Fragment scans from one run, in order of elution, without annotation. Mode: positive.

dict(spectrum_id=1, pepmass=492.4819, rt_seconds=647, data=[
    (408.7894,44),
    (381.7973,38),
    (336.8091,50),
    (282.2808,67),
    (265.2713,73),
    (264.2710,179),
    (254.2493,135),
    (237.2428,128),
    (236.2397,999),
    (224.2407,121)
])

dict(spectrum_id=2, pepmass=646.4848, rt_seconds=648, data=[
    (646.4787,999),
    (644.4645,133),
    (643.4595,271),
    (557.4216,119),
    (529.3947,147),
    (521.3843,111),
    (353.2724,105),
    (339.2952,121),
    (327.2533,165),
    (319.2294,163),
    (293.2149,137),
    (275.2059,162),
    (271.1937,101)
])

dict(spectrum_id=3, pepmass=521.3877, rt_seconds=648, data=[
    (521.3861,999),
    (433.3345,89),
    (412.3570,79),
    (411.3521,193),
    (384.3204,35),
    (383.3195,95),
    (349.2426,38),
    (327.2573,133),
    (321.2048,53),
    (300.2265,36),
    (299.2237,169),
    (293.1732,51),
    (271.1906,82),
    (155.1458,97)
])

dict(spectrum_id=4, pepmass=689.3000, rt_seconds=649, data=[
    (548.4818,41),
    (547.4785,102),
    (523.3976,62),
    (522.3887,272),
    (522.3283,29),
    (521.3879,999),
    (433.3289,44),
    (411.3464,61),
    (349.2430,34),
    (321.2063,28),
    (299.2213,60),
    (271.1954,42),
    (195.0913,51),
    (184.0743,27)
])

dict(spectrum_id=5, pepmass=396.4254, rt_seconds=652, data=[
    (396.4246,999),
    (285.3061,21),
    (284.2975,101),
    (172.1716,59),
    (144.1404,70)
])

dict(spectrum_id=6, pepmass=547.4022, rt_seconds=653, data=[
    (547.4033,999),
    (459.3490,78),
    (438.3681,61),
    (437.3688,158),
    (432.3222,24),
    (431.3189,47),
    (410.3346,25),
    (409.3362,83),
    (265.1420,69),
    (244.1636,23),
    (243.1625,177),
    (135.1203,19),
    (99.0827,32),
    (97.1023,19)
])

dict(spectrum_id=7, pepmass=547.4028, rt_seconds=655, data=[
    (547.4035,999),
    (494.0086,36),
    (460.3472,29),
    (459.3507,79),
    (438.3710,49),
    (437.3674,174),
    (431.3211,42),
    (410.3388,35),
    (409.3347,90),
    (355.2793,29),
    (297.2094,51),
    (265.1450,90),
    (243.1625,161),
    (99.0820,41)
])

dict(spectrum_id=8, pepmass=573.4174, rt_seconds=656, data=[
    (573.4179,999),
    (571.0580,27),
    (507.4111,39),
    (485.3646,57),
    (464.3831,51),
    (463.3823,133),
    (429.3030,46),
    (408.3194,35),
    (407.3218,72),
    (293.1758,55),
    (272.1955,39),
    (271.1936,103),
    (263.2390,29),
    (127.1129,71)
])

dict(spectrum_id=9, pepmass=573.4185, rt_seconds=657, data=[
    (573.4196,999),
    (486.3746,39),
    (485.3626,32),
    (464.3862,40),
    (463.3852,120),
    (430.3052,23),
    (429.3082,36),
    (408.3237,23),
    (407.3254,52),
    (303.2336,35),
    (293.1774,74),
    (271.1931,155),
    (127.1122,48),
    (109.1035,25)
])

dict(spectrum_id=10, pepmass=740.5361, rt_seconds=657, data=[
    (737.8122,62),
    (737.4670,122),
    (601.5155,105),
    (600.5121,336),
    (599.5090,999),
    (597.4982,63),
    (575.4251,58),
    (574.4206,255),
    (573.4196,671),
    (463.3820,53),
    (337.2727,52),
    (306.2832,58),
    (263.2402,115),
    (95.0878,66)
])

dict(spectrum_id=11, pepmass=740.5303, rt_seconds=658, data=[
    (738.4724,72),
    (737.8002,88),
    (737.5087,60),
    (737.4636,88),
    (601.5175,82),
    (600.5173,395),
    (599.5100,999),
    (597.4993,83),
    (574.4211,126),
    (573.4187,501),
    (337.2798,44),
    (306.2834,56),
    (263.2405,130),
    (121.1021,43)
])

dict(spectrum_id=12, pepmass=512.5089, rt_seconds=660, data=[
    (510.5641,82),
    (509.5868,42),
    (496.5074,72),
    (495.5023,290),
    (494.5002,618),
    (476.4847,62),
    (274.2783,100),
    (257.2668,187),
    (256.2664,999),
    (239.2571,48),
    (238.2552,327),
    (228.2327,48),
    (226.2541,41),
    (95.0878,41)
])

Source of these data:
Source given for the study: food fermentation metagenome
Mass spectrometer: maXis
Preparation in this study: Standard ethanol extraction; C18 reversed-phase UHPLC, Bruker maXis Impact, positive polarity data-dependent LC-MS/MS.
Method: maXis Impact, C18 RP-UHPLC, positive mode LC-MS/MS
Extract: ethanol
Project: GFOP - Food - Plate4 fermented
